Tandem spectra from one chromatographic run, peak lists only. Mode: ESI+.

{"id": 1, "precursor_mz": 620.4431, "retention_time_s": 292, "mz": [540.0073, 620.4432], "ab": [26, 999]}

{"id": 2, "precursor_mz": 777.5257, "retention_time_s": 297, "mz": [355.2819, 356.2832, 357.2916, 389.1705, 445.2331, 446.2361, 447.2366], "ab": [881, 174, 21, 37, 999, 236, 38]}

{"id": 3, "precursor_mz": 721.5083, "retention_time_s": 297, "mz": [211.1628, 311.2641, 355.2850, 385.1802, 681.8515, 718.5112, 719.4427, 719.4846, 721.5067], "ab": [6, 7, 14, 9, 6, 7, 10, 15, 999]}

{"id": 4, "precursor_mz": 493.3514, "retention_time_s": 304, "mz": [85.0956, 123.1169, 127.1086, 129.0650, 135.1138, 157.1035, 161.1288, 169.0968, 181.1154, 183.0786, 191.1435, 203.0532, 211.2039, 213.1140, 247.1533, 263.1607, 299.2557, 302.2512, 335.2701, 360.2020, 372.3139, 381.2693, 392.2095, 435.3715, 448.3111, 457.3333, 472.3407, 473.3376, 475.3399, 475.3827, 479.4012, 490.3164, 490.8222, 491.3078, 491.3347, 493.3486], "ab": [24, 20, 17, 22, 37, 22, 24, 26, 26, 36, 22, 18, 21, 20, 20, 24, 26, 22, 21, 21, 18, 26, 20, 22, 19, 20, 77, 25, 29, 24, 34, 56, 23, 470, 690, 999]}

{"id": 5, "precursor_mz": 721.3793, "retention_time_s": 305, "mz": [85.0955, 113.0561, 125.0165, 134.0729, 185.9926, 201.1632, 247.8317, 287.0946, 313.2016, 337.1032, 341.0585, 369.2989, 405.2916, 405.3281, 419.2736, 493.3498, 497.3547, 508.3734, 528.2813, 592.4176, 601.4142, 602.4651, 621.4399, 638.4796, 641.4965, 664.1519, 714.8660, 717.4745, 717.5182, 718.4158, 718.5248, 718.7524, 719.4362, 719.5242, 721.3790], "ab": [21, 18, 20, 25, 21, 21, 24, 22, 23, 47, 23, 35, 30, 33, 39, 28, 19, 19, 26, 18, 18, 18, 18, 24, 31, 23, 21, 25, 41, 18, 47, 22, 88, 34, 999]}

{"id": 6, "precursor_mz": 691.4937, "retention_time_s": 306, "mz": [97.0589, 141.0938, 143.1009, 187.0552, 193.1124, 201.1240, 213.1075, 258.0957, 266.1454, 277.1042, 323.2579, 337.1148, 365.1352, 365.2639, 377.2483, 391.1901, 397.3645, 401.1824, 436.2467, 451.2372, 451.3396, 465.3307, 487.3591, 537.3649, 635.4750, 662.6960, 687.4145, 688.4131, 688.4653, 688.9778, 689.3231, 689.3684, 689.4168, 689.4612, 689.5758, 691.4960], "ab": [20, 21, 21, 19, 24, 20, 24, 21, 23, 20, 25, 30, 66, 27, 20, 25, 21, 21, 20, 20, 35, 22, 23, 24, 24, 25, 44, 21, 32, 26, 23, 49, 26, 53, 21, 999]}

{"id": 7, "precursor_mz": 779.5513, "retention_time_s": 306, "mz": [167.0177, 167.1024, 178.9881, 213.0423, 238.1479, 309.1664, 322.1520, 337.1034, 338.1048, 349.2359, 355.2846, 399.1668, 423.2596, 435.2863, 451.2632, 452.2665, 452.3189, 463.3182, 469.2835, 478.1584, 523.3496, 531.4503, 553.6885, 592.8887, 633.3376, 710.1960, 763.5001, 775.1991, 775.4535, 775.5232, 776.5189, 777.0704, 777.4162, 777.4782, 777.5134, 779.5490], "ab": [21, 19, 26, 17, 17, 17, 17, 38, 20, 17, 26, 19, 19, 17, 34, 31, 17, 22, 20, 17, 17, 18, 21, 17, 23, 20, 18, 22, 23, 28, 49, 20, 17, 49, 55, 999]}

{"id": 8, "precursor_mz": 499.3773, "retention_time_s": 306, "mz": [97.0633, 108.0831, 133.1110, 137.0992, 139.0704, 152.0818, 169.1180, 177.1112, 180.0684, 208.1046, 215.1248, 228.1292, 231.1171, 233.0752, 283.1752, 285.2816, 295.1390, 297.0530, 305.0418, 319.2943, 323.2458, 359.2780, 405.3676, 419.2403, 419.3039, 463.3686, 465.3426, 479.3896, 480.4090, 496.3410, 496.8068, 497.2733, 497.3117, 497.3593, 497.5085, 499.3775], "ab": [29, 30, 38, 38, 29, 27, 30, 45, 36, 31, 49, 35, 30, 32, 93, 35, 38, 29, 42, 33, 44, 29, 37, 30, 32, 31, 32, 85, 32, 49, 32, 63, 117, 342, 31, 999]}

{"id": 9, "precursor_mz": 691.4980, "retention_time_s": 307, "mz": [123.0385, 153.1221, 163.0889, 175.9655, 181.0613, 227.1268, 244.1452, 245.1763, 296.2281, 321.2325, 335.2491, 338.1025, 351.1723, 365.1349, 377.3011, 379.2001, 443.3251, 451.2660, 452.2849, 457.3072, 472.3114, 485.2214, 563.3643, 631.4289, 633.4161, 642.4982, 652.4946, 671.3990, 684.9648, 688.2971, 688.4087, 688.4681, 688.8954, 689.4799, 689.9030, 691.4966], "ab": [13, 14, 22, 13, 17, 13, 14, 12, 13, 16, 13, 13, 15, 50, 19, 13, 15, 42, 59, 15, 19, 15, 14, 17, 12, 13, 12, 13, 16, 14, 14, 36, 22, 71, 25, 999]}

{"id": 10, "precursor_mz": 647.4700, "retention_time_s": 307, "mz": [89.0561, 99.1061, 135.0766, 149.0547, 151.1057, 217.1033, 218.1029, 247.2033, 251.1254, 255.1727, 279.2223, 283.1080, 305.2411, 310.1621, 335.1766, 337.1038, 338.1100, 343.1890, 348.1487, 361.1848, 362.9992, 365.1488, 392.3076, 393.2287, 407.2787, 433.2625, 457.3274, 529.3571, 610.3801, 629.4160, 639.2766, 644.4387, 645.0036, 645.4058, 645.4556, 647.4678], "ab": [15, 20, 14, 14, 15, 14, 14, 13, 14, 16, 21, 14, 14, 13, 14, 362, 53, 16, 15, 14, 16, 17, 16, 15, 14, 16, 32, 17, 14, 16, 14, 67, 19, 56, 106, 999]}

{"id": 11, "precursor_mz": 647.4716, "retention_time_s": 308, "mz": [133.0817, 137.0823, 143.1032, 150.0647, 153.0901, 157.0759, 175.1316, 199.0786, 219.1562, 221.1069, 235.1456, 249.1351, 265.1409, 277.1868, 307.0985, 336.1660, 337.1043, 337.1559, 338.1079, 350.1519, 357.1852, 380.3282, 398.7600, 433.3225, 435.2813, 441.2434, 459.3792, 475.3452, 523.2413, 531.3359, 553.3423, 637.1799, 644.4437, 645.3912, 645.4331, 647.4689], "ab": [15, 12, 12, 18, 16, 13, 11, 15, 15, 11, 17, 15, 11, 11, 11, 10, 387, 12, 44, 10, 14, 15, 13, 11, 13, 11, 13, 19, 12, 11, 13, 13, 16, 18, 58, 999]}

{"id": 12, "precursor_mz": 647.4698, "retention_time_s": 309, "mz": [119.0867, 182.0868, 195.1382, 205.1202, 233.1227, 247.2078, 269.1772, 277.1067, 283.1675, 319.2194, 337.1055, 337.1557, 338.1161, 351.2520, 355.1832, 356.1717, 356.3607, 418.3742, 428.2980, 444.2117, 458.3205, 461.3299, 463.3168, 567.2933, 588.8876, 590.3203, 613.2344, 617.3984, 639.2610, 644.4444, 644.5037, 644.9330, 645.4348, 645.7003, 645.8184, 647.4708], "ab": [9, 8, 9, 8, 8, 10, 10, 9, 8, 10, 181, 21, 12, 9, 10, 9, 10, 11, 9, 9, 8, 10, 9, 8, 10, 8, 8, 10, 8, 10, 12, 14, 71, 10, 12, 999]}

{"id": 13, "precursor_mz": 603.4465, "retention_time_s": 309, "mz": [81.0645, 144.0766, 151.1476, 167.1041, 177.0191, 189.1665, 193.0949, 288.1482, 291.1985, 303.1717, 327.1653, 331.2177, 337.1003, 343.2478, 359.2416, 365.1256, 366.1431, 408.0724, 465.4199, 466.7809, 473.3172, 503.2619, 506.7040, 542.2405, 545.0543, 565.3685, 570.4389, 582.2864, 587.6122, 600.3985, 600.9617, 601.3642, 601.4338, 601.8513, 601.9272, 603.4461], "ab": [10, 8, 8, 9, 10, 9, 10, 11, 9, 8, 21, 8, 10, 13, 11, 11, 9, 8, 8, 11, 10, 8, 11, 8, 14, 13, 11, 9, 9, 13, 8, 25, 39, 10, 12, 999]}

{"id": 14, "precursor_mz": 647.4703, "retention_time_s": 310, "mz": [123.1112, 152.1511, 160.9066, 175.1466, 179.1058, 191.1045, 201.1724, 209.9594, 218.1273, 331.8910, 333.1652, 337.1042, 337.2309, 338.1070, 340.1629, 341.2262, 351.1818, 395.2359, 407.2621, 420.1638, 437.3217, 439.3574, 440.3551, 456.3163, 457.3691, 539.2159, 584.3882, 612.4531, 643.5913, 644.0129, 644.4137, 645.3627, 645.4125, 645.4608, 645.6022, 647.4706], "ab": [10, 9, 10, 10, 10, 8, 16, 8, 8, 11, 15, 292, 13, 54, 9, 11, 10, 10, 9, 10, 11, 18, 9, 10, 12, 15, 9, 9, 9, 21, 20, 17, 37, 47, 10, 999]}

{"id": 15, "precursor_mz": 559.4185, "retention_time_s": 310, "mz": [109.0231, 149.1269, 157.1030, 159.1154, 163.0853, 165.0895, 177.0876, 185.1298, 193.1232, 203.1017, 215.0316, 223.0590, 232.1347, 261.1070, 295.2292, 304.1791, 307.1533, 308.1417, 328.1700, 347.2264, 379.3205, 393.2697, 403.2555, 421.3409, 454.3815, 468.7869, 499.3673, 502.3605, 519.3179, 556.3289, 556.4185, 556.8777, 557.2928, 557.3781, 557.8533, 559.4177], "ab": [9, 9, 10, 8, 15, 10, 11, 7, 9, 9, 11, 8, 7, 8, 11, 8, 8, 7, 9, 14, 23, 9, 8, 8, 8, 9, 16, 9, 8, 14, 19, 8, 8, 48, 16, 999]}

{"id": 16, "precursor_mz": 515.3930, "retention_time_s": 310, "mz": [128.0581, 135.1035, 141.0877, 154.1269, 166.0844, 173.0328, 175.1430, 177.1065, 217.1275, 229.1538, 231.1297, 233.0953, 256.1953, 263.1258, 275.2385, 371.2555, 379.1120, 387.2410, 397.2766, 398.2746, 399.2815, 415.2787, 439.2817, 452.3499, 455.3309, 456.3364, 458.3344, 472.0081, 481.3304, 483.3103, 496.3517, 497.3633, 498.3692, 512.3399, 513.3561, 515.3895], "ab": [10, 10, 11, 10, 12, 11, 11, 10, 10, 11, 10, 10, 11, 11, 10, 16, 12, 10, 75, 23, 38, 18, 17, 12, 16, 18, 11, 10, 15, 11, 15, 14, 10, 32, 266, 999]}

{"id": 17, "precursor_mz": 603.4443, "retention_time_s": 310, "mz": [97.1010, 133.0866, 148.1232, 149.0564, 177.1205, 191.0265, 261.1073, 263.1594, 283.2649, 285.1841, 303.1679, 327.1410, 349.2715, 363.2473, 365.1334, 443.3876, 445.2867, 446.3365, 451.3082, 455.3054, 496.3158, 584.4018, 584.4311, 585.4005, 587.4239, 590.7922, 594.3506, 599.3753, 600.4139, 600.4738, 600.9464, 601.3225, 601.3669, 601.4225, 601.4905, 603.4440], "ab": [7, 9, 7, 7, 8, 7, 10, 7, 28, 7, 7, 8, 13, 8, 31, 8, 13, 7, 8, 8, 8, 11, 13, 9, 12, 8, 7, 14, 25, 14, 7, 11, 21, 49, 8, 999]}

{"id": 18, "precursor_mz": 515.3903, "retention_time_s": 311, "mz": [121.0941, 125.0926, 142.9315, 177.1596, 217.0440, 217.1449, 251.1546, 279.1467, 281.2488, 309.2792, 312.2408, 330.2347, 332.2350, 347.2075, 357.1955, 371.2575, 397.2746, 398.2831, 399.2823, 400.2867, 401.3084, 413.3097, 415.3059, 432.2743, 441.2944, 447.2195, 455.3100, 457.3324, 458.3345, 463.3413, 469.3279, 475.3269, 486.2974, 512.3395, 513.3536, 515.3893], "ab": [10, 7, 13, 8, 8, 7, 10, 8, 7, 8, 7, 7, 16, 7, 7, 11, 16, 10, 16, 13, 7, 8, 8, 7, 8, 14, 8, 13, 8, 7, 7, 8, 8, 16, 230, 999]}

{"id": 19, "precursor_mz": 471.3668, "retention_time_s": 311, "mz": [95.0717, 97.0956, 121.0970, 137.0910, 155.9904, 159.1103, 161.1303, 163.1593, 179.1420, 183.1297, 184.0386, 185.1308, 205.1221, 209.1896, 225.1794, 261.1443, 274.2256, 281.1911, 283.1606, 287.2785, 293.2488, 317.2076, 352.2938, 375.3020, 395.3768, 397.3431, 423.3283, 424.3302, 437.0670, 451.3837, 452.3216, 453.3359, 455.3441, 468.3382, 469.3306, 471.3649], "ab": [9, 7, 15, 10, 10, 12, 8, 11, 8, 9, 9, 8, 8, 8, 11, 7, 10, 13, 10, 8, 9, 8, 8, 9, 8, 8, 18, 11, 10, 10, 10, 14, 13, 16, 64, 999]}

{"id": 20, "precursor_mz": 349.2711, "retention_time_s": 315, "mz": [89.0531, 107.0827, 123.0378, 201.1248, 245.0275, 249.1155, 251.0913, 289.2525, 321.1770, 326.0244, 329.2931, 331.2661, 333.2161, 347.2396, 349.2731], "ab": [39, 40, 37, 39, 52, 42, 33, 37, 39, 39, 62, 44, 39, 48, 999]}

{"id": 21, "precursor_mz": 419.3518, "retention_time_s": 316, "mz": [85.0538, 85.0956, 97.0942, 117.0655, 123.0776, 123.1102, 135.1082, 137.1289, 138.0937, 149.1294, 153.0858, 155.1051, 179.8961, 181.1037, 191.1774, 201.1630, 211.1662, 235.1612, 253.1732, 265.2142, 273.2153, 283.1663, 285.0224, 291.2308, 305.2574, 311.1195, 321.1450, 329.2749, 377.2342, 399.3188, 401.2977, 401.3439, 402.3509, 403.3082, 417.2965, 419.3493], "ab": [84, 126, 67, 63, 57, 145, 53, 57, 48, 70, 53, 44, 46, 48, 48, 63, 46, 65, 59, 53, 57, 53, 46, 48, 48, 51, 53, 48, 53, 53, 99, 287, 48, 51, 999, 818]}

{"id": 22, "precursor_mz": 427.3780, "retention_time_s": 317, "mz": [97.0966, 125.0926, 143.1053, 249.2563, 425.2883], "ab": [23, 73, 62, 23, 999]}

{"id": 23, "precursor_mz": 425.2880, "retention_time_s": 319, "mz": [95.0817, 97.0949, 111.1088, 120.0866, 123.1134, 133.0959, 137.1342, 141.0880, 143.1040, 145.0966, 149.0606, 155.0987, 156.0912, 163.1492, 175.1202, 177.0287, 177.1629, 187.1523, 237.0639, 247.2513, 267.2659, 268.2115, 271.2540, 287.1989, 304.2597, 307.0983, 343.1360, 381.3131, 392.3359, 405.3290, 405.3615, 423.1953, 423.2730, 423.3083, 423.3595, 425.2885], "ab": [66, 68, 38, 28, 33, 29, 60, 29, 69, 28, 29, 33, 28, 33, 31, 26, 40, 44, 68, 29, 36, 30, 44, 28, 40, 41, 26, 26, 31, 28, 31, 33, 49, 49, 62, 999]}

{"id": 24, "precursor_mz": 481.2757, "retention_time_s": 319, "mz": [86.0534, 122.1016, 127.1472, 133.0843, 137.0541, 143.0603, 161.0985, 173.1329, 196.1393, 207.0996, 209.1082, 213.1074, 213.1327, 218.1826, 278.1812, 283.1634, 285.1870, 285.2808, 290.1572, 295.1273, 299.2041, 317.1630, 343.2977, 383.2827, 401.3371, 407.3289, 408.3443, 425.3464, 443.3514, 444.3547, 462.3425, 463.3716, 478.3543, 479.2679, 479.3538, 481.2778], "ab": [49, 37, 39, 39, 44, 42, 57, 52, 102, 47, 37, 37, 44, 44, 39, 49, 49, 52, 37, 49, 42, 44, 46, 52, 46, 44, 52, 50, 220, 63, 47, 68, 172, 114, 207, 999]}

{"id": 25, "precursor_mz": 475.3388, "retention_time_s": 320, "mz": [123.0831, 125.0922, 135.1110, 136.1140, 139.1205, 152.0675, 161.1278, 163.1464, 165.0859, 165.1241, 177.1090, 185.0959, 191.1741, 198.0909, 207.0946, 213.1283, 225.1651, 247.2074, 287.2121, 289.2210, 327.1499, 391.3381, 419.2166, 423.3495, 431.3435, 439.3544, 441.3644, 455.3201, 459.3542, 461.3430, 462.8449, 472.3110, 472.3606, 473.2355, 473.3232, 475.3404], "ab": [8, 9, 20, 8, 8, 9, 8, 8, 8, 10, 8, 8, 10, 8, 23, 10, 9, 14, 8, 8, 9, 15, 8, 9, 14, 10, 11, 12, 13, 9, 10, 9, 20, 10, 51, 999]}

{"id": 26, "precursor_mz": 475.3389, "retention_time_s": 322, "mz": [105.0578, 134.0840, 135.1156, 143.1033, 149.0922, 153.1111, 161.0924, 174.0951, 177.1550, 179.1119, 189.1611, 193.1092, 195.1402, 211.1241, 213.0238, 217.1889, 237.1088, 245.1856, 247.2053, 249.1266, 258.2033, 329.2843, 347.1461, 347.2539, 355.2453, 369.2004, 377.3043, 413.3409, 425.3105, 455.2364, 457.3630, 459.3777, 472.3490, 473.1966, 473.3311, 475.3391], "ab": [29, 19, 35, 36, 23, 26, 23, 20, 23, 31, 43, 26, 20, 27, 20, 24, 24, 23, 20, 30, 24, 20, 21, 43, 22, 20, 28, 22, 25, 24, 33, 43, 66, 23, 101, 999]}

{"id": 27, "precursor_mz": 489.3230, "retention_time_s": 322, "mz": [103.0726, 109.0964, 126.1033, 135.1198, 140.0773, 151.0733, 173.0797, 185.1152, 211.0967, 225.0957, 277.2141, 292.0355, 294.2273, 323.2233, 331.2314, 333.2104, 378.3379, 389.2943, 391.2695, 400.3455, 411.3398, 413.3237, 455.3498, 468.3847, 469.2890, 471.3586, 471.4093, 473.2852, 473.3891, 485.2202, 486.3482, 486.3842, 487.3008, 487.3513, 487.4042, 489.3199], "ab": [57, 120, 63, 76, 73, 68, 63, 82, 82, 71, 71, 65, 79, 76, 73, 68, 73, 60, 76, 106, 68, 106, 63, 65, 60, 63, 68, 71, 73, 68, 270, 302, 495, 498, 65, 999]}

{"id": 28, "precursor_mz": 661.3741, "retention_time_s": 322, "mz": [129.0136, 177.1110, 227.1296, 260.8651, 267.1732, 299.1780, 337.1048, 338.1067, 339.1152, 347.2567, 348.2581, 349.2619, 537.3328, 551.2587, 600.3830, 625.4819, 627.8283, 633.6607, 659.3723, 659.4206, 659.4597], "ab": [24, 25, 36, 30, 20, 24, 999, 220, 63, 280, 74, 22, 28, 22, 23, 24, 24, 24, 34, 67, 55]}

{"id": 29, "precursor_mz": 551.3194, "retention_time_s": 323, "mz": [133.0831, 151.1074, 167.0636, 173.1091, 189.9463, 225.0998, 250.9556, 261.1029, 263.2487, 269.1044, 269.1293, 285.2054, 319.2087, 337.1196, 344.3708, 347.2631, 354.2919, 371.1029, 398.2306, 439.2065, 449.2474, 450.2567, 473.7542, 477.2481, 478.2774, 491.3422, 495.2526, 510.3185, 516.4297, 548.2637, 548.3602, 548.6000, 549.2538, 549.3074, 549.3704, 551.3209], "ab": [17, 12, 12, 13, 11, 15, 11, 28, 12, 11, 11, 12, 13, 12, 18, 11, 12, 15, 12, 12, 17, 22, 15, 16, 15, 14, 20, 13, 12, 12, 14, 12, 13, 93, 79, 999]}

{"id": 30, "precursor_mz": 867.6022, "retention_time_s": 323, "mz": [109.0936, 167.1061, 177.1153, 221.1353, 236.0954, 239.1273, 283.1835, 294.7137, 319.2008, 337.2489, 367.2598, 371.1331, 371.2393, 391.2479, 417.3371, 424.2909, 435.3514, 443.2104, 445.2383, 462.7434, 527.3351, 533.3127, 551.3224, 552.3316, 559.2814, 590.3917, 635.8985, 646.3906, 806.3446, 831.4446, 863.5915, 864.5584, 865.5156, 865.6081, 865.8259, 867.6012], "ab": [43, 58, 48, 29, 31, 29, 29, 35, 29, 47, 30, 41, 43, 47, 30, 31, 36, 34, 30, 33, 33, 29, 124, 138, 42, 30, 31, 33, 29, 29, 93, 77, 63, 48, 36, 999]}

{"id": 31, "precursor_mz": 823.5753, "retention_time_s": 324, "mz": [99.0397, 191.1095, 205.1552, 217.1016, 247.0837, 251.1752, 283.2509, 311.1848, 337.0999, 337.1232, 340.3302, 347.2543, 358.0677, 381.2032, 397.3480, 445.2997, 453.7250, 481.3385, 494.3329, 500.3551, 505.3253, 513.3546, 524.3126, 602.3514, 676.7862, 708.5449, 784.4056, 792.4126, 810.3764, 819.5638, 819.6204, 820.4984, 820.5560, 821.4700, 821.5459, 823.5735], "ab": [11, 12, 12, 12, 12, 14, 13, 14, 15, 11, 12, 15, 14, 16, 15, 17, 18, 12, 13, 14, 12, 32, 12, 12, 12, 14, 22, 14, 14, 39, 25, 18, 63, 30, 37, 999]}

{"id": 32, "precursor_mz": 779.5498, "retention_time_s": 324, "mz": [111.1109, 113.0974, 161.0673, 163.0764, 205.0705, 233.1617, 281.1572, 291.1869, 326.2515, 337.1035, 347.2695, 380.3411, 411.1714, 412.3907, 423.2157, 426.2714, 428.3631, 431.2638, 437.3082, 451.3293, 454.3307, 455.2759, 455.3439, 456.3537, 459.3446, 503.3162, 521.1898, 571.3835, 587.3810, 606.5325, 775.4501, 775.5452, 776.5477, 777.5176, 777.5526, 779.5493], "ab": [9, 10, 9, 11, 10, 10, 10, 12, 10, 19, 10, 11, 12, 11, 15, 11, 11, 13, 12, 10, 13, 13, 19, 26, 11, 10, 13, 10, 13, 12, 11, 28, 17, 19, 39, 999]}

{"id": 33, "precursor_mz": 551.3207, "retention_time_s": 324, "mz": [99.0378, 146.0931, 150.0579, 155.1044, 159.1132, 160.1275, 162.1371, 197.0799, 198.0781, 207.0928, 223.0508, 226.1401, 228.0950, 235.2046, 247.1175, 259.0954, 261.1097, 284.1526, 295.2397, 329.0323, 335.2383, 359.0565, 384.2165, 438.4070, 452.2708, 467.3155, 477.2499, 503.3681, 532.4441, 548.4409, 548.6095, 549.3019, 549.3354, 549.3830, 549.4395, 551.3198], "ab": [57, 54, 59, 52, 62, 54, 57, 59, 66, 64, 54, 71, 64, 54, 76, 54, 54, 54, 57, 94, 54, 74, 64, 59, 54, 57, 86, 96, 59, 57, 76, 219, 106, 254, 130, 999]}

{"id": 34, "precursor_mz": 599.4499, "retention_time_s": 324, "mz": [81.0263, 99.1114, 115.0738, 117.0860, 131.0658, 149.0752, 161.1278, 175.1297, 186.1195, 191.0679, 206.1524, 215.1486, 233.1811, 241.2172, 243.0953, 285.2928, 307.0377, 310.2881, 321.2374, 322.1957, 331.1988, 338.7833, 341.1543, 379.2634, 407.2974, 430.2310, 447.2957, 457.3485, 557.3067, 579.4053, 596.0130, 597.3303, 597.3841, 597.4126, 597.4580, 599.4500], "ab": [32, 27, 24, 79, 33, 24, 27, 26, 82, 26, 29, 56, 46, 24, 27, 26, 29, 29, 26, 29, 35, 23, 24, 27, 26, 27, 47, 34, 35, 24, 31, 61, 87, 104, 32, 999]}

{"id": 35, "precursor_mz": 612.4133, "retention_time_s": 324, "mz": [117.0658, 117.0843, 121.0974, 133.0854, 139.0496, 173.1152, 231.0234, 255.2266, 283.2611, 294.1365, 296.1987, 307.1660, 311.2398, 321.3086, 338.0851, 338.2716, 355.2800, 362.2524, 372.1107, 373.0354, 375.1698, 409.3062, 411.3584, 439.3651, 476.3199, 526.3657, 541.3874, 575.4182, 595.3065, 609.3250, 609.3611, 609.4102, 609.9317, 610.3532, 610.4318, 612.4155], "ab": [29, 31, 32, 49, 27, 30, 30, 29, 75, 32, 28, 30, 32, 31, 34, 28, 31, 29, 38, 27, 38, 32, 34, 39, 28, 35, 29, 31, 30, 37, 35, 86, 78, 41, 38, 999]}

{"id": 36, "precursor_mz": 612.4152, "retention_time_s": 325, "mz": [89.0495, 117.0899, 123.1107, 143.0688, 147.0651, 161.1151, 173.1330, 186.1261, 193.1608, 229.1422, 281.2043, 282.2902, 283.2583, 284.2770, 285.1924, 296.1695, 311.2347, 313.2302, 371.0981, 389.1874, 437.2183, 438.3639, 439.3654, 560.2323, 561.4385, 563.3850, 604.6051, 605.1851, 609.3232, 609.3698, 609.4592, 609.8685, 609.9304, 610.4438, 610.5775, 612.4156], "ab": [37, 40, 43, 42, 30, 30, 59, 66, 32, 40, 39, 31, 89, 70, 39, 37, 36, 37, 50, 32, 31, 38, 42, 37, 34, 41, 42, 39, 43, 74, 168, 33, 40, 60, 38, 999]}

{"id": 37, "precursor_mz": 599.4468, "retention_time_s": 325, "mz": [81.0206, 117.0871, 119.0666, 119.0850, 157.1016, 175.1284, 185.1123, 186.1223, 206.1438, 211.1498, 215.1433, 218.1989, 233.1745, 241.0305, 273.2078, 283.0826, 291.1437, 291.1883, 313.1957, 318.1710, 365.1394, 368.1685, 375.2704, 389.2763, 395.3205, 425.0118, 431.3134, 505.3368, 518.9232, 539.4188, 561.3666, 563.3773, 596.4797, 597.4042, 597.8792, 599.4485], "ab": [155, 214, 100, 90, 296, 210, 93, 441, 86, 96, 231, 107, 217, 96, 107, 100, 93, 114, 100, 114, 241, 96, 103, 110, 96, 117, 114, 114, 121, 127, 134, 186, 121, 403, 176, 999]}

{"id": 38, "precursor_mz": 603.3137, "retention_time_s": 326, "mz": [99.0724, 117.0846, 147.1147, 157.0981, 159.1171, 175.1302, 177.0562, 177.1164, 186.1217, 215.1440, 235.1565, 244.1564, 309.2354, 309.2745, 314.2039, 324.1938, 335.2186, 358.2841, 365.1409, 389.2468, 395.2389, 404.1624, 411.3900, 447.2843, 483.3655, 484.3587, 505.3412, 547.5184, 565.2694, 569.4564, 594.8620, 600.4443, 601.1931, 601.3152, 601.4169, 603.3148], "ab": [9, 11, 11, 8, 8, 10, 11, 9, 26, 18, 8, 14, 7, 8, 10, 10, 12, 8, 12, 21, 8, 8, 8, 10, 13, 11, 13, 8, 8, 8, 8, 22, 11, 20, 25, 999]}

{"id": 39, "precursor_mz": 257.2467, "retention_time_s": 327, "mz": [81.0647, 83.0788, 85.0945, 86.0953, 87.0394, 89.0548, 95.0816, 97.0575, 97.0983, 99.1131, 101.0475, 103.0708, 113.1286, 117.0865, 121.1010, 123.1163, 125.1289, 135.1155, 139.0999, 149.1304, 159.1298, 163.1471, 173.1485, 185.1469, 187.1635, 197.0732, 198.1186, 201.1793, 210.1509, 215.2067, 219.2111, 233.2150, 239.1264, 239.1460, 255.7437, 257.2475], "ab": [57, 68, 175, 24, 28, 93, 26, 74, 32, 32, 24, 60, 34, 42, 78, 28, 38, 40, 29, 21, 36, 25, 69, 29, 24, 34, 33, 68, 28, 32, 28, 44, 23, 25, 21, 999]}

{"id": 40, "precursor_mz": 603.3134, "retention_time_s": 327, "mz": [81.0319, 109.0210, 115.0726, 117.0897, 123.1142, 156.0919, 175.1333, 185.1350, 186.1248, 215.1420, 235.1879, 273.1838, 280.9850, 291.2106, 331.2216, 387.2353, 389.2437, 390.2351, 447.2898, 483.3662, 487.3070, 505.3447, 523.3656, 543.3639, 543.4156, 547.4523, 583.5334, 599.1561, 600.3671, 600.4197, 600.4483, 601.1700, 601.4138, 601.5221, 603.3151], "ab": [9, 6, 13, 9, 6, 13, 14, 8, 15, 13, 7, 9, 6, 7, 8, 7, 14, 8, 11, 18, 8, 9, 10, 11, 7, 9, 6, 7, 9, 6, 9, 7, 32, 8, 999]}

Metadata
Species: Homo sapiens
Instrument: maXis
Clinical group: healthy
Material: skin
Title: DrugMetabolism
